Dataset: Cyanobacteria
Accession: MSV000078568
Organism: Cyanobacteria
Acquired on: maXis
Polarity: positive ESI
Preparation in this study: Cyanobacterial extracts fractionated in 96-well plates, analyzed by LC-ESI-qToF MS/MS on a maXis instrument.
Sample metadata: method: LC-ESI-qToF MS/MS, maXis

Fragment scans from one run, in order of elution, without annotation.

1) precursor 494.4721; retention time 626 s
strong (>30%): 124.948 143.006 158.962 176.073 187.068 201.013 219.175 226.949 258.145 270.315 287.190 305.785 378.330 391.198 410.151 427.306 428.300 433.210 462.767 463.266 479.402 480.300 491.290 491.347 492.309 492.378 492.500 492.799

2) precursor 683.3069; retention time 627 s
strong (>30%): 136.121 137.098 144.109 168.112 171.074 199.147 203.142 216.222 279.124 293.175 299.185 347.801 359.746 379.914 427.300 447.916 514.225 514.261 613.332 617.313 637.076 647.509 661.917 680.278 680.483 681.340 681.417 681.482

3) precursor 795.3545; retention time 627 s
strong (>30%): 517.278 518.278 519.291 793.537
medium (5-30%): 107.086 122.093 149.137 185.045 186.127 189.092 241.201 243.167 271.212 273.219 335.256 347.166 430.923 472.919 492.274 495.292 512.859 516.795 520.289 521.290 539.323 599.390 791.516 791.601

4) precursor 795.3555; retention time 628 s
strong (>30%): 517.278 519.293 793.539
medium (5-30%): 145.055 161.128 205.113 217.107 219.211 226.950 259.201 290.138 320.862 334.246 335.255 336.265 427.284 518.280 520.296 533.296 601.380 612.461 613.468 624.453 710.426 727.458 791.527 792.526 793.663

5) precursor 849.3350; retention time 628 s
strong (>30%): 158.965 203.029 242.929 319.100 390.266 417.031 429.215 432.167 440.263 453.254 460.245 523.321 539.307 568.292 575.305 587.506 636.198 647.363 697.423 783.555 809.516 811.550 813.495 814.499 827.527 845.522 846.534 847.550

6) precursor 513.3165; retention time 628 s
strong (>30%): 144.870 158.961 211.100 243.941 254.301 281.129 306.185 308.882 325.121 351.059 362.939 368.273 390.270 413.272 423.222 444.813 465.403 467.367 471.093 475.138 492.588 510.336 510.564 510.852 511.213 511.346 511.533 511.570

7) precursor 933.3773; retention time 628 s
strong (>30%): 795.500 796.502
medium (5-30%): 153.058 173.082 211.097 226.952 258.171 271.206 357.148 436.256 447.251 481.251 485.350 491.273 495.273 508.288 509.272 519.280 548.325 574.319 609.242 649.258 732.902 793.534 797.509 916.509 930.535 931.562

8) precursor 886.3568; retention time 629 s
strong (>30%): 188.062 203.112 226.948 274.074 293.984 341.205 435.350 461.270 465.307 469.296 520.330 553.294 587.414 605.292 609.301 708.444 736.737 748.422 798.506 816.526 842.540 849.495 850.476 865.579 882.530 882.593 883.577 884.518

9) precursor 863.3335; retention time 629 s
strong (>30%): 795.500 796.500
medium (5-30%): 180.152 259.078 269.217 273.033 325.214 401.270 402.291 455.233 517.280 518.280 519.293 520.289 531.290 532.299 559.285 721.436 796.738 797.505 798.499 817.492 819.520 829.532 859.536 859.715 860.538 861.520

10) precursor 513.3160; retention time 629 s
strong (>30%): 157.122 172.112 181.080 199.090 213.091 226.947 243.944 255.292 269.305 276.120 306.899 323.118 351.037 362.931 376.946 385.879 421.724 459.686 461.736 471.110 472.097 492.543 510.271 510.557 510.743 510.844 511.271 513.310

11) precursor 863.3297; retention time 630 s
strong (>30%): 795.497 796.505
medium (5-30%): 117.004 160.966 191.087 252.881 273.227 274.710 300.253 323.192 425.229 473.248 517.274 519.292 527.307 614.449 793.971 794.551 797.500 798.514 817.481 818.495 839.550 845.524 846.527 859.539 860.549 861.538

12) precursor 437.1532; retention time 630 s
strong (>30%): 129.982 135.125 140.997 152.097 157.015 170.975 176.974 184.885 185.010 189.008 207.978 211.201 243.956 285.111 286.118 320.858 332.172 358.291 371.151 375.186 377.347 434.290 434.362 435.217 435.267 435.300

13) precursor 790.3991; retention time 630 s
strong (>30%): 261.218 335.258 517.276 611.467
medium (5-30%): 107.084 119.084 175.147 197.129 197.966 201.159 241.192 243.947 257.088 259.204 272.223 333.239 336.267 337.280 345.212 519.293 519.368 539.309 612.460 709.382 747.154 787.521 788.473 788.571

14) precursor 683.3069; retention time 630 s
strong (>30%): 150.127 163.074 171.053 207.144 226.951 243.173 337.920 346.789 351.205 355.255 363.288 385.223 395.246 399.279 407.247 453.334 498.892 512.318 514.184 579.435 638.956 646.452 648.507 665.516 668.332 680.462 681.422 683.307

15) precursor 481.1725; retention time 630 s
strong (>30%): 141.056 156.138 209.113 212.235 225.074 228.210 257.104 270.312 301.143 343.890 355.735 367.155 369.802 395.321 413.276 439.265 441.312 442.309 443.299 462.377 464.515 479.242

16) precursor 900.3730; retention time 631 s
strong (>30%): 226.947 273.096 359.226 362.919 432.272 449.293 456.823 486.364 489.897 498.927 501.405 513.336 519.257 576.292 626.275 693.853 842.527 853.571 860.599 861.542 870.515 881.508 896.588 897.511 897.622 898.547 898.612 898.653

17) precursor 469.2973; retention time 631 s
strong (>30%): 128.148 129.988 172.122 218.066 226.953 233.801 265.961 271.133 286.054 319.149 327.158 351.152 395.245 414.255 427.281 428.274 442.398 466.811 467.243 467.315 467.530

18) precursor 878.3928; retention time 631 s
strong (>30%): 604.322
medium (5-30%): 152.072 191.180 273.222 274.226 331.095 379.131 424.282 425.278 426.303 432.291 455.314 457.302 471.110 485.353 525.594 562.315 572.296 573.305 574.310 587.316 605.327 709.351 795.501 809.557 862.566 875.474 875.669

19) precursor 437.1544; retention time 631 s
strong (>30%): 115.073 149.030 159.116 161.130 162.974 175.132 184.886 188.005 193.025 207.207 211.025 212.113 249.180 297.858 305.210 315.152 333.897 357.147 371.165 372.159 434.274 434.307 435.221 435.315 435.403

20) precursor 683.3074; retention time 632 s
strong (>30%): 134.997 139.080 163.142 171.061 199.093 217.103 273.221 295.254 296.157 354.235 460.217 469.313 481.259 498.895 520.683 521.269 547.248 550.278 579.310 613.334 614.370 620.313 621.298 665.521 679.471 680.516 681.425 681.486

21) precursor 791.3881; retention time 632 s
strong (>30%): 147.118 173.125 187.114 220.083 243.934 255.215 299.257 308.959 333.233 335.265 337.261 362.935 369.235 462.218 517.276 518.275 519.297 523.327 537.344 611.470 658.195 709.372 710.425 726.569 727.459 787.532 789.481 789.520

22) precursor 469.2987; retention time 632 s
strong (>30%): 197.127 427.279 466.294 467.272 467.323 469.298
medium (5-30%): 125.101 128.142 129.986 215.109 217.156 226.949 233.117 242.280 243.133 244.839 264.937 265.961 266.956 305.160 312.093 317.902 363.257 393.227 401.325 438.227 455.335 467.374

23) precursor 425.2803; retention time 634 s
strong (>30%): 153.053 161.097 177.168 184.907 186.138 191.114 205.198 209.078 217.089 217.154 227.174 233.193 235.270 254.104 260.166 277.212 301.132 327.190 355.175 357.211 363.238 367.228 370.870 383.666 386.172 386.254 422.235 423.231

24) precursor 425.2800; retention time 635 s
strong (>30%): 138.057 153.052 170.050 187.152 212.212 214.260 231.111 243.167 249.198 261.223 285.123 287.250 329.111 333.283 337.122 353.127 354.988 356.921 359.150 377.243 384.196 385.237 391.209 407.262 409.268 423.219 423.258 425.283

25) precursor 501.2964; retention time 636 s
strong (>30%): 158.962 226.949 331.273 362.927
medium (5-30%): 163.071 171.113 193.194 198.084 219.166 225.121 227.972 248.094 249.107 275.116 319.131 333.114 333.148 334.108 363.920 375.351 423.376 425.496 444.309 454.228 458.291 461.270 498.238 499.258

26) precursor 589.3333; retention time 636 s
strong (>30%): 141.944 162.003 163.142 167.069 173.081 184.883 199.098 243.127 247.205 285.240 285.297 313.275 333.246 337.163 420.185 447.262 454.898 460.355 499.389 525.298 525.412 554.360 558.444 565.637 571.464 573.392 584.643 587.259

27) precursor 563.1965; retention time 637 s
strong (>30%): 158.962 226.949 362.919 433.207 434.246 447.215 447.255 448.252 461.232 535.284 536.271 536.312 561.326 561.398
medium (5-30%): 180.109 215.091 220.104 311.317 417.192 441.294 490.309 493.466 507.276 508.277 515.324 518.250 519.849 561.237

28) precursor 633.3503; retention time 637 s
strong (>30%): 158.964 226.950 362.923 430.911
medium (5-30%): 108.089 126.087 131.068 158.099 209.119 221.136 261.966 280.262 311.317 351.145 363.948 371.227 379.197 401.166 404.965 431.911 447.300 464.137 465.205 491.272 525.225 569.309 614.868 631.558

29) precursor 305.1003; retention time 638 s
strong (>30%): 129.987 131.082 196.118 262.128 287.234 303.107 303.135 303.240

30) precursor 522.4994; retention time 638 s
strong (>30%): 133.083 184.890 203.137 203.912 217.116 227.108 233.145 243.118 268.298 269.296 270.318 275.268 283.265 317.900 319.918 320.866 324.361 344.171 419.261 441.311 448.691 479.276 479.390 485.292 487.220 491.238 519.372 520.562

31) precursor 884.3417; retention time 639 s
strong (>30%): 175.116 200.959 217.955 226.951 243.068 273.220 299.219 329.235 362.934 411.289 413.321 426.278 442.265 449.226 457.295 458.290 461.260 501.376 510.852 626.340 631.323 841.524 844.575 863.564 881.571 882.486 882.531 882.583

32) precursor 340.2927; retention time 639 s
strong (>30%): 338.176 338.344 338.381

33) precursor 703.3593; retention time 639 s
strong (>30%): 158.958 226.956 362.927 430.916 498.903 701.399
medium (5-30%): 135.113 150.136 294.936 296.898 362.364 394.899 404.165 412.315 430.086 481.260 495.299 507.359 536.343 566.891 611.357 615.299 615.482 648.514 661.530 687.622 701.480 701.803

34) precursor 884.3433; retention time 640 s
strong (>30%): 257.225 457.286 458.296 469.319 499.919 568.268 845.542 881.573 882.499 882.603
medium (5-30%): 172.073 198.950 199.175 257.085 362.924 390.179 425.316 442.292 470.297 471.121 498.892 506.306 509.198 746.882 797.811 819.508 837.532 881.919

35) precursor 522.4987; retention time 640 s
strong (>30%): 102.123 170.108 184.886 185.891 189.103 203.106 227.261 229.143 254.066 268.297 271.314 320.869 325.146 374.404 390.266 431.245 447.376 454.165 464.518 470.185 481.731 488.837 490.743 494.727 515.851 519.468 520.321 520.544

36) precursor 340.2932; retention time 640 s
strong (>30%): 116.109 206.117 285.237 299.351

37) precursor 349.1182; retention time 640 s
strong (>30%): 105.072 216.123 218.180 281.249 347.120 347.161

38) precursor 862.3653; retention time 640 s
strong (>30%): 441.296 442.298
medium (5-30%): 252.881 273.216 274.216 315.165 388.938 443.173 443.304 444.307 490.257 493.268 795.503 796.514 859.540 860.543
weak (<5%): 178.046 187.152 226.953 311.251 372.935 408.292 418.280 476.262 539.254 571.317 828.798 858.532

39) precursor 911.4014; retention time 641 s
strong (>30%): 273.214 657.346 658.341
medium (5-30%): 141.127 164.150 185.043 193.155 226.953 311.252 312.264 375.236 409.240 431.315 463.323 498.889 519.345 587.292 659.784 660.310 671.519 749.517 751.537 776.468 869.527 878.550 907.601 908.500 909.627

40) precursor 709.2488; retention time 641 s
strong (>30%): 707.167
medium (5-30%): 137.135 143.081 151.041 156.093 163.071 165.013 191.144 199.169 226.955 265.963 296.297 357.075 371.192 403.332 411.308 441.289 447.119 538.814 599.059 663.443 663.505 695.432 705.505 706.500 707.446 707.490 707.533

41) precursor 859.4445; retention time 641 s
strong (>30%): 441.296 442.298
medium (5-30%): 226.951 316.158 443.304 792.534 857.558
weak (<5%): 109.097 133.097 171.032 175.076 201.077 216.921 270.966 287.166 315.159 404.328 409.305 429.248 509.273 525.156 567.309 721.488 796.496 845.567 855.612 857.518 857.622

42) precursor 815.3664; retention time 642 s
strong (>30%): 141.056 150.123 176.152 194.094 219.096 227.147 229.188 243.133 244.936 257.221 260.140 284.273 333.238 338.226 401.393 441.244 445.299 483.378 545.318 551.403 576.364 625.402 745.491 761.696 770.519 780.587 812.534 813.431

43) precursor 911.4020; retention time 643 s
strong (>30%): 657.344 658.345
medium (5-30%): 201.077 226.954 237.222 273.258 281.285 311.261 312.263 453.276 471.255 494.560 495.292 496.298 498.899 658.446 659.349 707.458 721.386 749.522 750.527 836.560 851.968 864.520 896.048 908.414 909.556 909.629

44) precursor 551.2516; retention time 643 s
strong (>30%): 111.114 129.049 130.159 134.116 149.057 157.082 163.071 226.245 227.126 251.147 265.956 293.141 351.141 365.171 430.374 441.297 477.361 477.769 481.257 485.205 504.346 510.293 535.471 541.409 548.334 548.525 548.837 549.406

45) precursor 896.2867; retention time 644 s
strong (>30%): 133.099 181.088 198.978 211.083 226.948 231.102 315.683 392.281 393.294 424.282 441.289 442.311 483.307 483.537 517.384 605.888 621.300 658.008 765.304 809.491 811.413 843.499 879.539 892.544 893.559 893.636 893.742 894.564

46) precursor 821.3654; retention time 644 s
strong (>30%): 519.291 544.294
medium (5-30%): 161.138 211.144 226.943 273.153 300.992 325.228 335.253 336.257 337.260 401.224 496.322 497.324 520.296 521.292 543.287 545.299 632.419 641.455 659.440 685.442 687.892 692.503 818.528 819.482 819.546 821.357

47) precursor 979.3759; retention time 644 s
strong (>30%): 441.295 911.571 912.576
medium (5-30%): 229.194 318.127 319.103 383.129 430.934 442.298 460.198 502.258 507.901 509.328 532.318 559.386 570.381 583.293 657.350 714.978 749.538 821.573 892.523 911.695 913.570 914.500 915.547 977.630 977.864

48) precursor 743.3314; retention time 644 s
strong (>30%): 149.060 159.116 199.164 208.150 226.956 239.088 255.203 271.131 313.188 323.047 325.164 349.195 378.222 417.256 425.275 464.258 489.239 490.249 509.283 563.440 607.446 724.507 739.506 739.654 740.511 740.575 741.452 741.508

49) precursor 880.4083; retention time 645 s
strong (>30%): 425.289 862.562 863.561 878.549
medium (5-30%): 115.037 153.061 183.002 226.949 261.152 368.208 411.251 427.298 443.308 447.252 447.296 451.296 457.279 459.275 460.289 461.341 473.092 475.362 482.530 561.269 605.893 815.500 864.559 878.751

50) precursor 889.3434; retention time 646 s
strong (>30%): 821.515 822.517 823.519
medium (5-30%): 158.968 311.257 312.269 315.162 429.334 441.293 447.250 469.296 480.269 511.233 519.286 520.288 544.296 547.481 615.243 786.542 825.530 843.503 853.474 865.711 869.979 884.973 885.708 886.553 887.530

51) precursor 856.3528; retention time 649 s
strong (>30%): 441.296
medium (5-30%): 315.153 442.300 540.269 853.499
weak (<5%): 136.114 189.019 226.950 262.021 273.214 291.233 421.230 441.926 442.390 443.305 447.254 496.371 537.329 540.349 541.278 658.431 720.859 724.539 852.514 853.592 853.863 854.479 854.536
